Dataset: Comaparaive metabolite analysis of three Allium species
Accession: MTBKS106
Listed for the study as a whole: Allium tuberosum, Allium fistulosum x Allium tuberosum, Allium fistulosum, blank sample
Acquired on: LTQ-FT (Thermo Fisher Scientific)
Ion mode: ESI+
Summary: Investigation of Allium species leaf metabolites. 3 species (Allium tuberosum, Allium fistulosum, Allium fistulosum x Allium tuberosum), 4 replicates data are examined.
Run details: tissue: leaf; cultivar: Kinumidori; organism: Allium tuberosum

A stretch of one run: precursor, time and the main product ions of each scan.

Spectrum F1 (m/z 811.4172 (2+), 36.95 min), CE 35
major, over 10%: [680.112	736.560	737.516	788.097	793.298	1164.542	1165.515]
minor, up to 10%: [665.805	666.589	681.142	722.414	723.225	727.667	789.081	794.137	801.734	994.521	1065.527	1066.496	1166.662	1221.591	1222.620]

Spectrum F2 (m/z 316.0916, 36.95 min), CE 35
major, over 10%: [298.168]
minor, up to 10%: [255.293	261.062	280.201	307.115]

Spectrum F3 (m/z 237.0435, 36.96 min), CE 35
major, over 10%: [87.123	166.189]
minor, up to 10%: [88.061	151.152	167.189]

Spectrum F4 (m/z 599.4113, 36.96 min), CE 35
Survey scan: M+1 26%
major, over 10%: [203.173	221.101	247.218	299.336	391.327	419.451	427.388	507.316	581.296]
minor, up to 10%: [207.159	209.200	211.181	235.210	261.135	347.354	365.262	373.258	441.174	453.424	525.390	543.333	563.369]

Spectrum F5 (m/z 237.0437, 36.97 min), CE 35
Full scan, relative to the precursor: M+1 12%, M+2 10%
major, over 10%: [151.097	166.091	167.183]
minor, up to 10%: [113.062	131.078	149.151	177.125	179.016	181.229	192.980	195.079	219.172	221.049	225.135	228.233	228.998]

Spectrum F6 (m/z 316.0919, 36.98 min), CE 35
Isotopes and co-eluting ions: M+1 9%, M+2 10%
major, over 10%: [255.295	280.286	298.232]
minor, up to 10%: [165.110	261.151	263.173	273.145	295.324]

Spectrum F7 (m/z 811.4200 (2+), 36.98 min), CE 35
major, over 10%: [666.055	680.101	736.582	737.462	787.867	788.613	1164.587	1165.559]
minor, up to 10%: [308.289	680.999	722.387	723.085	727.740	793.247	794.057	801.711	994.501	1065.486	1066.544	1166.663	1221.464	1222.709]

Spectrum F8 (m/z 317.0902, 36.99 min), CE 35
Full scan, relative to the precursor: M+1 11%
major, over 10%: [261.020	271.172	281.312	299.235]
minor, up to 10%: [131.107	147.048	151.158	223.148	242.048	243.196	253.256	256.230	259.097	262.089	273.048	274.125	276.157	288.357	289.007	308.083	308.988	309.767]

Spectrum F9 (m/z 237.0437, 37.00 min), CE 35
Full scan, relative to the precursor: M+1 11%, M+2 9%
major, over 10%: [86.103	87.091	166.133]

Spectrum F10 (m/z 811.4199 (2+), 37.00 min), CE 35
major, over 10%: [666.037	679.821	680.634	722.637	736.331	737.016	788.138	793.592	1065.507	1164.486	1165.576	1221.605]
minor, up to 10%: [308.210	723.611	728.179	737.934	789.064	801.767	994.435	1066.517	1166.671	1222.631]

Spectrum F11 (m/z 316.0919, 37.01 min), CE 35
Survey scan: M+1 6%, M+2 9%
major, over 10%: [255.245	260.923	298.076]
minor, up to 10%: [133.076	147.171	151.158	227.187	240.270	270.145	273.314	274.124	280.273	284.976	307.734]

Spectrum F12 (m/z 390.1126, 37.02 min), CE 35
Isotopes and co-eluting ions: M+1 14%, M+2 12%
major, over 10%: [164.167	194.108	248.997	277.280	287.212	296.173	303.180	304.321	308.066	321.851	331.166	343.334	344.244	346.889	351.991	360.189	361.424	371.322	372.225	375.093	375.965	380.790]
